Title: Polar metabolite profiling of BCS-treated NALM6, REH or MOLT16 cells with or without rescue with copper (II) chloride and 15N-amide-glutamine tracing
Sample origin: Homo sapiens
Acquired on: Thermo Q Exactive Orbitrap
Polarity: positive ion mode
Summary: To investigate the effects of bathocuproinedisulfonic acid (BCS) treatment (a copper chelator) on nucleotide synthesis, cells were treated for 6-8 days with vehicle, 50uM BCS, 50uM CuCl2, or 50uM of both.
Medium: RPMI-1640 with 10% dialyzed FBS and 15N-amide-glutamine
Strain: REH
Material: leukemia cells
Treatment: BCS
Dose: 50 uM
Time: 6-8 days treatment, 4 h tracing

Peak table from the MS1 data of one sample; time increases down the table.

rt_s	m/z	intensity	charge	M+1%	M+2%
200	242.175	1.1e5	-	-	-
201	140.082	7.3e5	-	-	-
201	137.082	6.8e5	-	-	-
201	112.087	4.4e5	-	-	-
201	185.101	4.2e5	-	-	-
201	154.098	3.2e5	-	-	-
201	185.099	3.1e5	-	-	-
201	266.113	2.9e5	-	-	-
201	138.066	2.5e5	-	-	-
201	110.071	2.3e5	-	-	-
201	289.065	2.2e5	-	-	-
201	149.082	2.2e5	-	-	-
201	175.098	2.1e5	-	-	-
201	202.108	1.6e5	-	-	-
201	281.139	1.5e5	-	-	-
201	187.072	1.5e5	-	-	-
201	239.175	1.4e5	-	-	-
201	343.129	1.3e5	-	-	-
201	247.087	1.3e5	-	-	-
201	185.159	1.2e5	-	-	-
201	157.097	1.0e5	-	-	-
203	474.009	5.9e5	1	20	-
203	329.096	4.8e5	-	-	-
203	193.078	3.6e5	-	-	-
203	243.112	3.2e5	-	-	-
203	211.089	2.4e5	-	-	-
203	222.097	2.1e5	-	-	-
203	721.503	2.0e5	1	48	-
203	411.096	1.2e5	-	-	-
203	443.092	1.2e5	-	-	-
204	910.847	8.1e5	-	-	-
204	200.103	2.6e5	-	-	-
204	311.170	2.4e5	-	-	-
204	121.040	1.7e5	-	-	-
204	169.061	1.6e5	-	-	-
204	271.044	1.5e5	-	-	-
204	198.076	1.1e5	-	-	-
205	186.090	4.8e5	-	-	-
205	144.066	3.0e5	-	-	-
205	316.065	2.6e5	-	-	-
205	269.112	2.0e5	-	-	-
205	233.157	1.7e5	-	-	-
205	297.133	1.5e5	-	-	-
205	442.912	1.4e5	-	-	-
205	328.063	1.4e5	-	-	-
205	172.141	1.2e5	-	-	-
205	230.175	1.1e5	-	-	-
207	594.041	8.5e5	1	29	17
207	165.066	4.4e5	-	-	-
207	100.039	2.2e5	-	-	-
207	235.069	2.0e5	-	-	-
207	185.081	2.0e5	-	-	-
207	277.218	1.7e5	-	-	-
207	287.123	1.3e5	-	-	-
207	134.060	1.3e5	-	-	-
208	667.009	9.4e5	1	36	-
208	467.909	5.7e5	-	-	-
208	152.071	4.9e5	-	-	-
208	912.845	3.7e5	1	42	-
208	911.849	3.4e5	-	-	-
208	184.061	2.2e5	-	-	-
208	182.093	1.8e5	-	-	-
208	896.845	1.4e5	-	-	-
208	289.073	1.4e5	-	-	-
208	549.014	1.4e5	-	-	-
208	470.032	1.1e5	-	-	-
208	96.064	1.1e5	-	-	-
208	926.821	1.1e5	-	-	-
210	905.891	6.3e5	-	-	-
210	881.872	3.8e5	1	43	-
210	907.888	2.7e5	-	-	-
210	768.981	2.6e5	-	-	-
210	532.015	2.3e5	-	-	-
210	133.079	2.1e5	-	-	-
210	84.044	1.7e5	-	-	-
210	778.567	1.3e5	-	-	-
211	599.057	2.3e5	-	-	-
211	461.358	2.2e5	-	-	-
211	381.089	1.3e5	-	-	-
211	776.553	1.1e5	-	-	-
211	188.129	9.7e4	-	-	-
213	269.045	5.9e5	-	-	-
213	894.847	4.5e5	1	35	-
213	548.011	4.5e5	-	-	-
213	235.007	4.1e5	-	-	-
213	523.956	2.5e5	-	-	-
213	572.008	2.3e5	-	-	-
213	900.856	1.3e5	-	-	-
213	97.101	1.3e5	-	-	-
213	254.084	9.3e4	-	-	-
214	159.077	9.2e5	-	-	-
214	98.071	6.4e5	-	-	-
214	468.902	6.0e5	1	23	-
214	85.076	5.8e5	-	-	-
214	111.055	4.4e5	-	-	-
214	150.055	3.3e5	-	-	-
214	906.894	3.0e5	-	-	-
214	156.077	2.9e5	-	-	-
214	323.103	2.3e5	-	-	-
214	268.049	1.5e5	-	-	-
214	270.315	1.5e5	-	-	-
214	97.652	1.2e5	-	-	-
214	686.018	1.1e5	-	-	-
214	140.034	9.1e4	-	-	-
216	522.028	2.5e5	-	-	-
216	164.056	2.4e5	-	-	-
216	84.509	1.8e5	-	-	-
216	270.096	1.6e5	-	-	-
216	114.068	1.5e5	-	-	-
216	502.244	1.5e5	-	-	-
216	252.034	1.4e5	-	-	-
216	294.115	1.1e5	-	-	-
216	450.920	1.0e5	-	-	-
217	202.071	5.3e5	-	-	-
217	369.002	4.8e5	-	-	-
217	260.112	2.8e5	-	-	-
217	199.027	2.8e5	-	-	-
217	115.039	1.8e5	-	-	-
217	342.046	1.0e5	-	-	-
219	199.984	7.0e5	-	-	-
219	124.039	2.9e5	-	-	-
219	200.092	1.5e5	-	-	-
219	208.170	1.2e5	-	-	-
219	234.011	1.0e5	-	-	-
219	147.055	1.0e5	-	-	-
220	186.076	7.8e5	-	-	-
220	300.118	4.6e5	-	-	-
220	685.015	3.9e5	-	-	-
220	229.064	3.3e5	-	-	-
220	382.069	2.0e5	-	-	-
220	182.066	1.9e5	-	-	-
220	128.071	1.7e5	-	-	-
220	326.105	1.4e5	-	-	-
220	369.091	1.3e5	-	-	-
220	240.063	1.3e5	-	-	-
220	99.055	1.1e5	-	-	-
220	308.096	1.1e5	-	-	-
221	127.087	6.8e5	-	-	-
221	162.076	5.7e5	-	-	-
221	341.096	3.5e5	-	-	-
221	234.133	3.4e5	-	-	-
221	150.027	1.9e5	-	-	-
221	382.981	1.9e5	-	-	-
221	337.047	1.5e5	-	-	-
221	242.066	1.3e5	-	-	-
223	174.076	7.9e5	-	-	-
223	196.061	3.8e5	-	-	-
223	153.066	3.4e5	-	-	-
223	262.091	2.8e5	-	-	-
223	302.243	1.2e5	-	-	-
223	446.947	1.1e5	-	-	-
224	396.960	2.4e5	-	-	-
224	335.014	2.2e5	-	-	-
224	764.968	1.6e5	-	-	-
224	364.008	1.6e5	-	-	-
224	154.074	1.6e5	-	-	-
224	160.061	1.5e5	-	-	-
224	199.144	1.3e5	-	-	-
224	157.170	1.3e5	-	-	-
224	194.085	1.1e5	-	-	-
224	536.167	8.7e4	-	-	-
226	126.074	9.0e4	-	-	-
227	487.005	3.6e5	-	-	-
227	272.087	1.3e5	-	-	-
227	257.187	1.3e5	-	-	-
227	692.553	1.2e5	-	-	-
227	202.180	9.5e4	-	-	-
229	137.082	4.0e5	-	-	-
229	112.087	3.9e5	-	-	-
229	255.097	2.2e5	-	-	-
229	203.103	1.4e5	-	-	-
229	163.112	1.2e5	-	-	-
229	116.071	9.2e4	-	-	-
230	104.071	9.0e5	-	-	-
230	335.105	8.8e5	1	20	-
230	359.053	7.5e5	1	13	-
230	179.082	1.2e5	-	-	-
230	233.113	1.2e5	-	-	-
230	181.991	9.8e4	-	-	-
230	272.123	8.9e4	-	-	-
232	446.009	7.2e5	-	-	-
232	230.066	5.8e5	-	-	-
232	246.060	3.3e5	-	-	-
232	252.107	2.9e5	-	-	-
232	306.005	1.6e5	-	-	-
232	399.102	1.3e5	-	-	-
232	214.180	1.2e5	-	-	-
233	324.016	8.1e5	1	14	-
233	154.050	2.5e5	-	-	-
233	111.493	2.1e5	-	-	-
233	329.004	1.2e5	-	-	-
233	257.098	1.2e5	-	-	-
233	84.620	7.2e4	-	-	-
234	446.018	2.8e5	-	-	-
234	470.032	1.3e5	-	-	-
234	90.547	1.1e5	-	-	-
234	722.506	1.1e5	-	-	-
234	166.050	1.0e5	-	-	-
236	150.113	2.2e5	-	-	-
236	190.071	1.5e5	-	-	-
236	117.102	1.4e5	-	-	-
236	506.256	1.1e5	-	-	-
236	774.629	8.5e4	-	-	-
236	289.102	8.0e4	-	-	-
236	294.053	7.7e4	-	-	-
237	449.968	6.7e5	-	-	-
237	257.090	5.9e5	-	-	-
237	428.950	2.4e5	-	-	-
237	86.060	2.4e5	-	-	-
237	447.012	1.3e5	-	-	-
237	172.080	1.2e5	-	-	-
237	140.034	1.1e5	-	-	-
237	770.595	8.0e4	-	-	-
237	419.111	7.2e4	-	-	-
239	151.087	7.7e5	-	-	-
239	215.066	6.7e5	-	-	-
239	187.072	2.1e5	-	-	-
239	90.108	1.9e5	-	-	-
239	99.055	1.5e5	-	-	-
239	250.091	1.1e5	-	-	-
239	285.107	1.0e5	-	-	-
239	257.111	8.2e4	-	-	-
240	139.050	5.7e5	-	-	-
240	184.072	3.2e5	-	-	-
240	412.935	3.0e5	-	-	-
240	302.105	1.8e5	-	-	-
240	206.083	1.6e5	-	-	-
240	260.084	1.3e5	-	-	-
240	284.069	1.2e5	-	-	-
240	237.087	1.2e5	-	-	-
240	72.044	1.1e5	-	-	-
240	365.991	9.9e4	-	-	-
240	737.013	8.9e4	-	-	-
240	337.101	8.8e4	-	-	-
240	326.104	8.5e4	-	-	-
240	284.060	7.6e4	-	-	-
242	445.728	1.4e5	-	-	-
242	168.089	1.0e5	-	-	-
242	147.055	9.3e4	-	-	-
242	128.144	7.4e4	-	-	-
243	445.951	7.1e5	-	-	-
243	270.096	1.5e5	-	-	-
243	455.120	1.3e5	-	-	-
243	198.149	1.0e5	-	-	-
245	258.073	5.5e5	-	-	-
245	157.097	5.3e5	-	-	-
245	205.086	1.4e5	-	-	-
245	283.078	1.2e5	-	-	-
245	257.054	1.0e5	-	-	-
245	242.175	9.2e4	-	-	-
245	203.063	8.5e4	-	-	-
245	378.168	8.4e4	-	-	-
245	298.102	7.1e4	-	-	-
246	107.060	8.9e4	-	-	-
247	74.060	3.5e5	-	-	-
247	112.039	2.4e5	-	-	-
247	146.045	2.2e5	-	-	-
247	446.225	1.4e5	-	-	-
247	116.071	1.0e5	-	-	-
247	300.200	9.8e4	-	-	-
247	369.109	7.9e4	-	-	-
247	459.974	7.4e4	-	-	-
249	257.184	1.3e5	-	-	-
249	468.904	1.0e5	-	-	-
249	175.090	9.8e4	-	-	-
249	681.478	9.2e4	-	-	-
249	238.089	8.8e4	-	-	-
249	164.144	7.8e4	-	-	-
249	191.067	7.4e4	-	-	-
250	137.059	4.2e5	-	-	-
250	257.094	2.4e5	-	-	-
250	214.119	1.1e5	-	-	-
250	446.947	9.9e4	-	-	-
250	289.102	9.1e4	-	-	-
250	267.083	9.0e4	-	-	-
252	411.943	3.8e5	-	-	-
252	414.028	2.9e5	-	-	-
252	265.062	2.2e5	-	-	-
252	285.053	2.1e5	-	-	-
252	445.734	9.5e4	-	-	-
253	303.070	2.8e5	-	-	-
253	268.092	1.8e5	-	-	-
253	447.346	8.5e4	-	-	-
255	243.049	9.2e4	-	-	-
255	540.039	9.1e4	-	-	-
256	144.085	5.6e5	-	-	-
256	163.076	7.5e4	-	-	-
256	736.573	7.5e4	-	-	-
258	73.076	6.2e5	-	-	-
258	112.087	6.2e5	-	-	-
258	97.076	5.8e5	-	-	-
258	138.066	1.9e5	-	-	-
258	179.082	9.9e4	-	-	-
258	435.938	9.4e4	-	-	-
258	152.071	7.8e4	-	-	-
259	217.082	3.1e5	-	-	-
259	127.039	2.2e5	-	-	-
261	90.108	2.3e5	-	-	-
261	201.051	1.8e5	-	-	-
261	199.072	1.8e5	-	-	-
261	258.060	1.6e5	-	-	-
261	313.142	1.2e5	-	-	-
261	297.134	1.1e5	-	-	-
261	270.315	1.1e5	-	-	-
262	355.004	1.8e5	-	-	-
262	335.005	1.1e5	-	-	-
263	203.055	2.9e5	-	-	-
263	241.155	1.7e5	-	-	-
263	256.966	1.1e5	-	-	-
263	445.725	1.1e5	-	-	-
263	237.196	9.1e4	-	-	-
263	336.325	9.0e4	-	-	-
263	419.111	7.5e4	-	-	-
265	156.066	5.1e5	-	-	-
265	286.091	2.9e5	-	-	-
265	844.942	1.5e5	-	-	-
265	446.028	1.4e5	-	-	-
265	329.004	1.1e5	-	-	-
265	461.206	9.6e4	-	-	-
265	297.154	9.3e4	-	-	-
266	319.019	8.4e5	-	-	-
266	122.071	8.3e5	-	-	-
266	127.087	7.7e5	-	-	-
266	98.071	7.3e5	-	-	-
266	398.975	4.8e5	-	-	-
266	190.108	4.5e5	-	-	-
266	155.045	4.4e5	-	-	-
266	255.043	4.2e5	-	-	-
266	138.103	4.2e5	-	-	-
266	152.082	3.8e5	-	-	-
266	138.066	3.7e5	-	-	-
266	241.028	3.6e5	-	-	-
266	202.109	3.4e5	-	-	-
266	338.033	3.3e5	-	-	-
266	176.093	2.7e5	-	-	-
266	148.087	2.6e5	-	-	-
266	188.092	2.5e5	-	-	-
266	259.091	2.3e5	-	-	-
266	245.113	2.2e5	-	-	-
266	128.034	1.7e5	-	-	-
266	234.097	1.7e5	-	-	-
266	218.138	1.7e5	-	-	-
266	300.200	1.5e5	-	-	-
266	129.102	1.5e5	-	-	-
266	103.087	1.1e5	-	-	-
266	167.101	1.1e5	-	-	-
266	400.253	1.0e5	-	-	-
266	366.984	9.7e4	-	-	-
266	283.091	9.2e4	-	-	-
268	334.112	1.2e5	-	-	-
268	188.056	1.0e5	-	-	-
268	174.096	1.0e5	-	-	-
268	228.232	9.3e4	-	-	-
268	396.198	8.9e4	-	-	-
269	85.076	3.2e5	-	-	-
269	362.079	1.4e5	-	-	-
269	164.144	1.2e5	-	-	-
271	414.028	2.8e5	-	-	-
271	158.190	1.8e5	-	-	-
271	413.098	1.2e5	-	-	-
272	271.044	9.7e4	-	-	-
272	362.156	8.1e4	-	-	-
272	205.086	6.9e4	-	-	-
274	278.086	5.8e5	-	-	-
274	89.995	4.3e5	-	-	-
274	403.004	1.3e5	-	-	-
274	733.000	1.2e5	-	-	-
274	414.222	1.2e5	-	-	-
274	272.076	1.1e5	-	-	-
274	136.039	8.8e4	-	-	-
274	158.118	7.8e4	-	-	-
274	170.118	7.4e4	-	-	-
275	576.004	4.7e5	-	-	-
275	339.025	2.9e5	-	-	-
275	791.962	1.9e5	-	-	-
275	435.938	1.0e5	-	-	-
275	134.027	8.4e4	-	-	-
276	809.895	1.5e5	-	-	-
276	328.109	1.3e5	-	-	-
276	113.023	9.1e4	-	-	-
276	461.359	8.8e4	-	-	-
278	158.045	4.5e5	-	-	-
278	414.979	1.3e5	-	-	-
278	537.193	1.3e5	-	-	-
278	385.069	1.2e5	-	-	-
278	202.180	1.1e5	-	-	-
278	279.091	8.8e4	-	-	-
278	269.112	8.7e4	-	-	-
278	355.112	8.0e4	-	-	-
279	101.071	7.4e5	-	-	-
279	73.076	6.1e5	-	-	-
279	222.097	4.6e5	-	-	-
279	112.087	4.5e5	-	-	-
279	137.082	3.8e5	-	-	-
279	230.113	3.3e5	-	-	-
279	347.107	1.9e5	-	-	-
279	428.950	1.5e5	-	-	-
279	233.113	1.3e5	-	-	-
279	99.055	1.3e5	-	-	-
279	255.097	1.2e5	-	-	-
